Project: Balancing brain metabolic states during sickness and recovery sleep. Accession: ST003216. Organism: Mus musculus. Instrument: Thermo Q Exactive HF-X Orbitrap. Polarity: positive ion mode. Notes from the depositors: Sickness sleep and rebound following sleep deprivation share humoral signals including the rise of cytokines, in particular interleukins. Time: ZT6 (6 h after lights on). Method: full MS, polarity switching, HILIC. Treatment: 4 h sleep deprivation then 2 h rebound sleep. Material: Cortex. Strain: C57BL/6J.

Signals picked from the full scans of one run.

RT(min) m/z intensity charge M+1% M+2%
7.19 162.076 2.4e6 1 7 -
7.21 335.110 6.6e5 - - -
7.23 160.097 1.7e6 1 7 -
7.23 75.076 1.0e6 - - -
7.23 282.146 7.7e5 1 11 -
7.23 111.117 7.0e5 - - -
7.23 155.010 3.6e5 - - -
7.25 175.058 6.1e5 - - -
7.25 258.108 2.4e5 - - -
7.27 70.065 2.7e6 - - -
7.27 313.983 5.0e5 - - -
7.27 126.066 3.3e5 - - -
7.28 122.072 7.0e5 - - -
7.30 122.081 9.7e5 - - -
7.30 153.041 2.5e5 - - -
7.30 211.097 2.4e5 - - -
7.32 122.086 3.5e6 - - -
7.32 135.101 3.3e6 - - -
7.32 240.109 1.3e6 - - -
7.32 122.087 1.3e6 - - -
7.32 122.073 1.2e6 - - -
7.32 117.067 6.2e5 - - -
7.34 116.060 2.3e6 1 6 -
7.34 116.073 1.8e6 - - -
7.34 122.087 1.7e6 - - -
7.34 122.075 1.5e6 - - -
7.34 333.172 1.3e6 - - -
7.34 116.048 3.1e5 - - -
7.36 237.147 6.5e5 - - -
7.36 231.134 4.0e5 - - -
7.36 141.999 3.8e5 - - -
7.36 194.048 2.4e5 - - -
7.38 121.087 1.7e6 - - -
7.38 198.089 1.2e6 - - -
7.38 243.161 3.3e5 - - -
7.40 327.158 1.5e6 - - -
7.40 222.112 2.8e5 - - -
7.40 157.097 2.8e5 - - -
7.42 231.170 2.4e6 1 11 -
7.42 134.117 1.2e6 - - -
7.42 122.088 6.9e5 - - -
7.42 230.042 3.1e5 - - -
7.44 190.144 7.7e5 - - -
7.44 213.016 4.4e5 - - -
7.45 146.081 4.2e6 1 6 -
7.45 170.092 4.0e6 1 6 -
7.45 314.146 4.4e5 - - -
7.45 164.995 2.5e5 - - -
7.49 122.082 3.5e6 - - -
7.49 124.097 2.5e6 - - -
7.49 152.057 8.8e5 - - -
7.49 192.065 6.7e5 - - -
7.53 199.036 2.4e6 1 5 -
7.53 391.960 4.3e5 - - -
7.53 302.099 4.0e5 - - -
7.53 204.098 2.7e5 - - -
7.53 229.154 2.4e5 - - -
7.55 190.050 4.6e5 - - -
7.57 135.101 3.0e6 - - -
7.57 786.163 4.6e5 1 30 -
7.57 221.018 2.6e5 - - -
7.59 192.108 3.6e6 - - -
7.59 184.088 2.7e6 - - -
7.59 189.123 2.6e6 1 7 -
7.59 247.165 2.0e6 1 11 -
7.59 247.128 5.5e5 - - -
7.59 145.099 4.3e5 - - -
7.61 203.052 2.9e6 - - -
7.61 198.097 1.7e6 - - -
7.61 180.087 1.2e6 - - -
7.61 145.049 3.8e5 - - -
7.61 172.097 3.7e5 - - -
7.61 162.077 3.3e5 - - -
7.61 219.026 2.5e5 - - -
7.62 161.092 2.6e6 - - -
7.62 162.107 1.3e6 - - -
7.62 85.028 7.9e5 - - -
7.62 143.081 7.4e5 - - -
7.62 127.039 5.0e5 - - -
7.62 306.080 3.7e5 - - -
7.62 158.092 2.4e5 - - -
7.64 136.076 6.1e6 - - -
7.64 162.129 3.0e6 - - -
7.64 315.158 8.6e5 - - -
7.64 133.061 3.2e5 - - -
7.64 190.082 2.9e5 - - -
7.64 350.121 2.7e5 - - -
7.64 104.068 2.6e5 - - -
7.66 167.061 5.3e6 1 8 -
7.66 137.060 2.9e5 - - -
7.66 325.034 2.4e5 - - -
7.68 124.087 4.6e6 - - -
7.68 130.067 3.9e6 - - -
7.68 224.128 2.6e6 - - -
7.68 428.131 7.5e5 - - -
7.68 118.065 5.0e5 - - -
7.68 218.110 3.4e5 - - -
7.70 91.054 2.1e6 1 12 -
7.70 119.049 1.9e6 - - -
7.70 98.984 1.9e6 - - -
